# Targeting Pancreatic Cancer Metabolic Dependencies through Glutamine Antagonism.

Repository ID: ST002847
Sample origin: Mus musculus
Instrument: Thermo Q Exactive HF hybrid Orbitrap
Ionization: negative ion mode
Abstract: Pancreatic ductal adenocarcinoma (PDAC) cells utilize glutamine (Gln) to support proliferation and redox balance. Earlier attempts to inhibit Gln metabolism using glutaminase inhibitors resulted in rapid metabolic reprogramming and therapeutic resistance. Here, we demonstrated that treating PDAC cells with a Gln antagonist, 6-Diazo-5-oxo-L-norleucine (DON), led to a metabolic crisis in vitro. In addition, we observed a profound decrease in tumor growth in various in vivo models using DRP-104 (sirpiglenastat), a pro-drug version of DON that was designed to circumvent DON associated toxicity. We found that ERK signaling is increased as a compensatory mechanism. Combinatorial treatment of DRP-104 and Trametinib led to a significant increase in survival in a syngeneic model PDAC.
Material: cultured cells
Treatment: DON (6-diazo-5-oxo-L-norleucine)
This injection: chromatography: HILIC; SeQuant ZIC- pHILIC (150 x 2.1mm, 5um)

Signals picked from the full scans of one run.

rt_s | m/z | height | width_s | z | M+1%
627 | 171.8303 | 6.4e4 | 10 | - | -
627 | 134.8354 | 5.0e4 | 45 | - | -
627 | 78.1069 | 4.7e4 | 10 | - | -
627 | 78.0842 | 4.5e4 | 4 | - | -
627 | 219.1020 | 3.6e4 | 14 | - | -
627 | 78.0957 | 3.5e4 | 15 | - | -
627 | 189.0760 | 3.5e4 | 20 | - | -
627 | 110.9746 | 2.6e4 | 17 | - | -
629 | 87.0074 | 9.2e4 | 5 | - | -
629 | 162.8381 | 6.9e4 | 18 | - | -
629 | 262.9952 | 4.3e4 | 8 | - | -
629 | 111.0073 | 3.9e4 | 21 | - | -
629 | 326.0638 | 3.8e4 | 10 | - | -
629 | 199.8042 | 3.3e4 | 10 | - | -
629 | 229.0707 | 3.3e4 | 12 | - | -
629 | 215.0552 | 3.1e4 | 129 | - | -
630 | 290.0873 | 1.9e5 | 8 | 1 | 10
630 | 119.0337 | 1.6e5 | 14 | - | -
630 | 219.1040 | 8.2e4 | 10 | - | -
630 | 122.0251 | 7.0e4 | 11 | - | -
630 | 260.9970 | 5.6e4 | 7 | - | -
630 | 218.9875 | 5.5e4 | 13 | - | -
630 | 78.0845 | 4.3e4 | 14 | - | -
630 | 285.1327 | 3.7e4 | 11 | - | -
630 | 303.0646 | 3.5e4 | 11 | - | -
630 | 157.0497 | 3.1e4 | 29 | - | -
630 | 266.0379 | 2.7e4 | 10 | - | -
630 | 168.0496 | 2.6e4 | 13 | - | -
631 | 217.1071 | 1.4e5 | 16 | - | -
631 | 161.0557 | 1.3e5 | 10 | - | -
631 | 207.0674 | 7.9e4 | 10 | - | -
631 | 208.8804 | 6.9e4 | 7 | - | -
631 | 78.0968 | 4.9e4 | 10 | - | -
631 | 132.8395 | 4.2e4 | 39 | - | -
631 | 308.0024 | 4.0e4 | 13 | - | -
631 | 78.1095 | 3.9e4 | 5 | - | -
631 | 268.8000 | 3.8e4 | 11 | - | -
631 | 286.0440 | 3.6e4 | 11 | - | -
631 | 152.8709 | 3.5e4 | 11 | - | -
631 | 358.1241 | 3.0e4 | 8 | - | -
631 | 119.9457 | 2.9e4 | 7 | - | -
631 | 202.0823 | 2.8e4 | 30 | - | -
631 | 249.0541 | 2.7e4 | 8 | - | -
631 | 284.9597 | 2.7e4 | 5 | - | -
631 | 210.8764 | 2.7e4 | 19 | - | -
633 | 245.1133 | 1.2e5 | 11 | 1 | 13
633 | 267.0342 | 1.1e5 | 10 | - | -
633 | 122.0265 | 8.3e4 | 7 | - | -
633 | 371.0068 | 6.1e4 | 7 | - | -
633 | 212.9274 | 5.7e4 | 9 | - | -
633 | 131.0449 | 5.4e4 | 11 | - | -
633 | 78.1084 | 5.2e4 | 12 | - | -
633 | 304.0151 | 4.9e4 | 14 | - | -
633 | 78.0856 | 4.8e4 | 7 | - | -
633 | 362.0254 | 4.3e4 | 19 | - | -
633 | 378.0965 | 4.1e4 | 10 | - | -
633 | 195.8106 | 3.9e4 | 14 | - | -
633 | 488.1020 | 3.8e4 | 15 | - | -
633 | 228.0984 | 3.3e4 | 8 | - | -
633 | 363.9704 | 3.2e4 | 11 | - | -
633 | 244.9724 | 2.9e4 | 18 | - | -
633 | 170.0447 | 2.8e4 | 14 | - | -
633 | 270.7972 | 2.7e4 | 11 | - | -
634 | 87.0075 | 1.9e5 | 12 | - | -
634 | 174.9461 | 1.9e5 | 12 | - | -
634 | 313.0394 | 1.2e5 | 8 | - | -
634 | 259.9200 | 1.1e5 | 14 | - | -
634 | 211.9302 | 1.1e5 | 11 | 1 | 24
634 | 331.0706 | 1.0e5 | 10 | - | -
634 | 175.0715 | 1.0e5 | 11 | - | -
634 | 259.1040 | 8.0e4 | 10 | - | -
634 | 406.9012 | 7.7e4 | 9 | 1 | 27
634 | 412.0709 | 6.3e4 | 8 | - | -
634 | 132.9449 | 6.2e4 | 21 | - | -
634 | 92.9429 | 6.1e4 | 15 | - | -
634 | 418.1109 | 5.4e4 | 22 | - | -
634 | 188.0667 | 5.2e4 | 11 | - | -
634 | 94.9405 | 4.5e4 | 16 | - | -
634 | 146.0446 | 3.8e4 | 13 | - | -
634 | 312.0429 | 3.2e4 | 6 | - | -
634 | 232.9879 | 3.0e4 | 21 | - | -
634 | 316.9016 | 2.9e4 | 12 | - | -
634 | 290.9048 | 2.7e4 | 21 | - | -
634 | 150.8851 | 2.6e4 | 11 | - | -
636 | 169.0973 | 1.5e5 | 19 | - | -
636 | 136.8761 | 9.5e4 | 8 | - | -
636 | 122.0230 | 6.8e4 | 6 | - | -
636 | 122.0019 | 4.3e4 | 18 | - | -
636 | 343.0497 | 3.6e4 | 15 | - | -
637 | 257.9238 | 1.9e5 | 12 | - | -
637 | 329.9216 | 1.3e5 | 12 | - | -
637 | 138.8739 | 1.3e5 | 7 | - | -
637 | 335.9010 | 8.3e4 | 11 | - | -
637 | 260.9171 | 6.7e4 | 11 | - | -
637 | 275.9344 | 6.3e4 | 14 | - | -
637 | 307.9990 | 5.3e4 | 11 | - | -
637 | 315.9037 | 5.3e4 | 12 | - | -
637 | 396.8639 | 5.1e4 | 12 | 1 | 40
637 | 289.9076 | 4.6e4 | 21 | - | -
637 | 78.0955 | 4.4e4 | 7 | - | -
637 | 122.0466 | 4.0e4 | 9 | - | -
637 | 380.9047 | 3.6e4 | 10 | - | -
637 | 440.8704 | 3.3e4 | 8 | - | -
637 | 220.0818 | 3.2e4 | 15 | - | -
637 | 245.9860 | 3.2e4 | 19 | - | -
637 | 278.9277 | 3.1e4 | 10 | - | -
637 | 108.9005 | 2.7e4 | 24 | - | -
638 | 233.9234 | 1.5e5 | 21 | - | -
638 | 96.9856 | 9.4e4 | 12 | - | -
638 | 78.1072 | 4.4e4 | 15 | - | -
638 | 140.8713 | 2.6e4 | 11 | - | -
640 | 234.9298 | 6.8e4 | 18 | 1 | 20
640 | 122.0268 | 6.7e4 | 5 | - | -
640 | 346.8897 | 6.4e4 | 14 | - | -
640 | 277.9305 | 4.3e4 | 12 | - | -
640 | 254.9375 | 3.4e4 | 12 | - | -
640 | 246.1261 | 3.2e4 | 16 | - | -
640 | 140.9746 | 2.8e4 | 12 | - | -
641 | 292.8905 | 1.7e5 | 14 | - | -
641 | 197.9572 | 1.1e5 | 11 | - | -
641 | 92.9109 | 5.0e4 | 14 | - | -
641 | 199.9531 | 4.3e4 | 11 | - | -
641 | 139.0062 | 4.3e4 | 14 | - | -
641 | 142.9716 | 3.8e4 | 9 | - | -
641 | 94.9074 | 3.6e4 | 19 | - | -
641 | 87.9713 | 3.3e4 | 12 | - | -
641 | 488.0965 | 3.2e4 | 12 | - | -
641 | 245.9882 | 2.7e4 | 15 | - | -
641 | 71.0128 | 2.6e4 | 9 | - | -
642 | 364.8881 | 1.1e5 | 18 | 1 | 23
642 | 370.8672 | 6.3e4 | 14 | 1 | 28
642 | 70.9449 | 5.9e4 | 12 | - | -
642 | 189.0870 | 3.7e4 | 17 | - | -
642 | 293.8897 | 2.7e4 | 14 | - | -
644 | 96.9509 | 1.1e5 | 6 | - | -
644 | 310.9011 | 1.0e5 | 15 | - | -
644 | 252.9405 | 7.8e4 | 15 | - | -
644 | 78.1062 | 4.9e4 | 6 | - | -
644 | 346.8774 | 3.8e4 | 16 | - | -
644 | 245.0769 | 3.2e4 | 19 | - | -
645 | 277.0501 | 1.9e5 | 28 | - | -
645 | 287.9104 | 1.5e5 | 19 | - | -
645 | 154.9463 | 1.5e5 | 21 | - | -
645 | 234.9205 | 9.8e4 | 21 | - | -
645 | 242.0096 | 9.3e4 | 14 | - | -
645 | 268.9006 | 9.0e4 | 21 | - | -
645 | 122.0244 | 8.7e4 | 9 | - | -
645 | 78.0953 | 5.9e4 | 27 | - | -
645 | 318.0086 | 4.1e4 | 11 | - | -
645 | 149.0448 | 3.3e4 | 28 | - | -
646 | 211.0004 | 1.3e5 | 8 | - | -
646 | 283.0290 | 1.2e5 | 13 | - | -
646 | 291.9806 | 1.0e5 | 12 | - | -
646 | 361.0059 | 6.8e4 | 13 | - | -
646 | 72.9419 | 6.6e4 | 12 | - | -
646 | 213.0162 | 3.5e4 | 9 | - | -
646 | 270.8974 | 3.4e4 | 22 | - | -
646 | 232.8611 | 2.9e4 | 14 | - | -
646 | 352.0268 | 2.8e4 | 17 | - | -
646 | 336.0201 | 2.7e4 | 8 | - | -
648 | 242.1464 | 1.5e5 | 5 | - | -
648 | 292.1607 | 9.0e4 | 5 | - | -
648 | 78.0844 | 7.9e4 | 5 | - | -
648 | 78.1073 | 7.5e4 | 5 | - | -
648 | 208.9894 | 6.8e4 | 14 | - | -
648 | 274.1762 | 4.7e4 | 12 | - | -
648 | 338.0187 | 4.1e4 | 7 | - | -
648 | 78.1181 | 3.6e4 | 17 | - | -
648 | 282.0324 | 3.2e4 | 12 | - | -
648 | 294.1606 | 3.0e4 | 9 | - | -
649 | 216.9724 | 1.1e5 | 7 | - | -
649 | 122.0021 | 9.9e4 | 6 | - | -
649 | 122.0462 | 9.4e4 | 16 | - | -
649 | 75.0076 | 8.8e4 | 38 | - | -
649 | 78.1073 | 8.3e4 | 14 | - | -
649 | 239.0763 | 7.8e4 | 26 | - | -
649 | 211.0829 | 7.6e4 | 15 | - | -
649 | 276.0562 | 6.1e4 | 24 | 1 | 21
649 | 78.0844 | 6.0e4 | 13 | - | -
649 | 157.0494 | 4.2e4 | 40 | - | -
649 | 116.0337 | 4.2e4 | 14 | - | -
649 | 221.0463 | 3.9e4 | 7 | - | -
649 | 132.8949 | 3.6e4 | 8 | - | -
649 | 98.9837 | 3.5e4 | 16 | - | -
649 | 121.9793 | 3.0e4 | 25 | - | -
649 | 78.0728 | 2.9e4 | 8 | - | -
649 | 135.8932 | 2.7e4 | 17 | - | -
649 | 142.0495 | 2.7e4 | 27 | - | -
651 | 216.9704 | 1.7e5 | 7 | - | -
651 | 299.0237 | 1.6e5 | 12 | - | -
651 | 112.9843 | 1.6e5 | 24 | - | -
651 | 122.0244 | 1.5e5 | 10 | - | -
651 | 282.0645 | 1.4e5 | 10 | - | -
651 | 549.1732 | 1.1e5 | 11 | 1 | 29
651 | 96.9514 | 1.1e5 | 11 | - | -
651 | 177.0395 | 1.0e5 | 13 | - | -
651 | 118.0259 | 1.0e5 | 21 | - | -
651 | 218.0772 | 9.7e4 | 19 | - | -
651 | 78.0960 | 9.1e4 | 9 | - | -
651 | 122.0036 | 7.8e4 | 8 | - | -
